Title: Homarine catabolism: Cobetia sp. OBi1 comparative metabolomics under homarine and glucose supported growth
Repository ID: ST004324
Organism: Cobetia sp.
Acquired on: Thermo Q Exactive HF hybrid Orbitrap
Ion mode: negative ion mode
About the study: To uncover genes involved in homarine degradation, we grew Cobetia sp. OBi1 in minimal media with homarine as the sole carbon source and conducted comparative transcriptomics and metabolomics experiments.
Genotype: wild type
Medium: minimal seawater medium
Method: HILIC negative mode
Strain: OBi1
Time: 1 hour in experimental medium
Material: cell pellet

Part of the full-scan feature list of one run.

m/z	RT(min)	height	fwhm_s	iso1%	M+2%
61.987	14.66	1.7e6	16	-	-
100.984	14.71	3.0e5	52	-	-
96.976	14.73	3.1e5	24	-	-
96.976	15.04	2.9e5	10	-	-
61.987	15.15	1.3e6	7	-	-
96.976	15.21	3.0e5	9	-	-
61.987	15.29	1.3e6	14	-	-
100.984	15.33	3.1e5	23	-	-
96.976	15.42	2.9e5	11	-	-
107.035	15.52	1.4e6	17	-	-
132.056	15.52	7.6e5	18	-	-
91.029	15.52	7.1e5	6	-	-
145.051	15.52	6.6e5	4	7	-
92.024	15.52	6.0e5	14	-	-
65.013	15.52	5.4e5	5	-	-
68.013	15.52	4.5e5	10	-	-
136.051	15.52	4.2e5	18	-	-
82.029	15.52	3.4e5	13	-	-
131.035	15.52	3.3e5	18	-	-
134.035	15.52	3.2e5	17	-	-
105.045	15.52	3.1e5	18	-	-
134.894	15.52	3.1e5	4	-	-
156.012	15.54	1.3e7	723	-	-
80.964	15.54	1.4e6	71	-	-
210.059	15.54	3.5e5	17	-	-
96.976	15.54	3.0e5	4	-	-
61.987	15.55	1.8e6	27	-	-
91.029	15.68	4.0e5	27	-	-
116.927	15.73	2.2e6	129	-	-
194.905	15.73	9.6e5	119	-	-
202.119	15.73	6.1e5	20	11	-
61.987	15.92	1.4e6	12	-	-
107.036	16.21	3.9e5	8	-	-
61.987	16.25	1.5e6	13	-	-
109.040	16.25	6.4e5	4	-	-
112.936	16.37	3.0e5	4	-	-
112.936	16.48	8.8e5	11	-	-
96.976	16.50	2.9e5	7	-	-
61.987	16.54	1.3e6	8	-	-
61.987	16.59	1.3e6	7	-	-
95.979	16.66	4.2e5	28	-	-
91.029	16.73	4.1e5	48	-	-
95.979	16.87	4.2e5	28	-	-
61.987	16.88	1.2e6	6	-	-
244.167	16.88	3.3e5	23	11	-
91.029	16.92	3.0e5	9	-	-
61.987	16.95	1.4e6	17	-	-
61.987	17.24	1.2e6	12	-	-
91.029	17.36	5.1e5	23	-	-
80.964	17.47	1.2e6	320	-	-
61.987	17.48	1.6e6	14	-	-
100.985	17.48	3.6e5	111	-	-
61.987	17.66	1.6e6	13	-	-
95.979	17.69	4.2e5	34	-	-
91.029	17.74	5.0e5	23	-	-
132.056	17.76	5.6e5	20	-	-
61.987	17.92	1.3e6	9	-	-
135.944	18.04	8.0e5	214	-	-
137.940	18.08	3.1e5	89	-	-
91.029	18.14	4.9e5	19	-	-
61.987	18.15	1.1e6	9	-	-
61.987	18.30	1.6e6	9	-	-
100.985	18.31	3.4e5	31	-	-
95.979	18.33	4.2e5	49	-	-
91.029	18.36	5.1e5	14	-	-
91.029	18.42	6.7e5	41	-	-
136.051	18.42	4.2e5	18	-	-
122.035	18.42	3.4e5	9	-	-
95.024	18.42	3.3e5	46	-	-
92.024	18.43	5.1e5	18	-	-
131.035	18.45	3.2e5	18	-	-
96.976	18.54	2.9e5	25	-	-
100.985	18.57	3.9e5	17	-	-
61.987	18.59	1.5e6	7	-	-
61.001	18.61	3.0e5	5	-	-
61.987	18.76	1.3e6	16	-	-
122.035	18.78	3.1e5	17	-	-
173.104	18.90	3.0e5	30	-	-
183.112	19.00	7.0e5	29	-	-
61.987	19.07	1.3e6	9	-	-
95.979	19.17	4.0e5	50	-	-
61.987	19.43	1.5e6	14	-	-
95.979	19.43	3.8e5	5	-	-
96.959	19.45	4.4e6	4	-	-
96.969	19.45	6.3e5	94	-	-
134.894	19.45	3.7e5	4	-	-
118.941	19.45	3.3e5	6	-	-
112.985	19.45	3.0e5	12	-	-
122.035	19.45	2.9e5	12	-	-
61.987	19.48	1.2e6	7	-	-
95.979	19.62	4.3e5	44	-	-
61.987	19.88	1.4e6	11	-	-
122.035	19.95	3.4e5	20	-	-
122.035	20.04	4.6e5	7	-	-
61.987	20.16	1.4e6	17	-	-
100.985	20.25	3.8e5	99	-	-
122.035	20.37	5.0e5	19	-	-
105.045	20.37	3.7e5	65	-	-
61.987	20.38	1.4e6	7	-	-
120.056	20.38	4.4e5	96	-	-
107.024	20.38	3.5e5	35	-	-
98.024	20.38	3.4e5	36	-	-
66.009	20.38	3.3e5	4	-	-
61.987	20.47	1.6e6	13	-	-
96.969	20.47	4.3e5	24	-	-
122.035	20.63	4.4e5	16	-	-
61.001	20.71	3.2e5	36	-	-
96.969	20.78	4.0e5	7	-	-
106.040	20.97	6.0e6	124	-	-
109.040	20.97	2.2e6	124	-	-
91.029	20.97	1.0e6	103	-	-
122.035	20.97	6.2e5	18	-	-
95.024	20.97	5.0e5	76	-	-
134.035	20.97	4.7e5	91	-	-
107.024	20.97	4.5e5	10	-	-
131.035	20.97	4.3e5	89	-	-
110.035	20.97	3.6e5	50	-	-
98.024	20.97	3.6e5	28	-	-
118.040	20.97	3.3e5	100	9	-
123.055	20.97	3.2e5	29	-	-
157.051	20.97	3.0e5	46	-	-
125.035	20.97	3.0e5	91	-	-
90.009	20.97	2.9e5	18	-	-
83.024	21.03	2.6e6	136	-	-
65.013	21.03	9.4e5	13	-	-
68.013	21.03	8.0e5	26	5	-
92.024	21.03	7.8e5	88	-	-
82.029	21.03	5.4e5	98	-	-
66.009	21.03	3.7e5	9	-	-
110.035	21.03	3.5e5	6	-	-
121.051	21.03	3.4e5	68	-	-
82.040	21.03	3.2e5	124	-	-
108.019	21.03	3.2e5	39	-	-
99.019	21.03	3.2e5	109	-	-
111.055	21.03	3.1e5	136	-	-
76.987	21.03	3.0e5	13	-	-
61.987	21.06	1.4e6	9	-	-
122.035	21.20	5.0e5	7	-	-
122.035	21.41	4.2e5	13	-	-
86.024	21.45	4.0e5	132	-	-
97.040	21.45	3.5e5	116	7	-
81.045	21.45	3.1e5	131	-	-
61.987	21.46	1.4e6	25	-	-
98.024	21.50	3.7e5	31	-	-
122.035	21.55	5.3e5	11	-	-
124.051	21.55	3.1e5	102	-	-
61.987	21.57	1.4e6	13	-	-
128.034	21.60	3.0e5	104	10	-
123.055	21.64	2.9e5	34	-	-
92.025	21.79	3.7e5	10	-	-
122.035	21.88	6.3e5	18	-	-
110.035	21.88	3.5e5	49	-	-
94.992	21.95	4.0e5	181	-	-
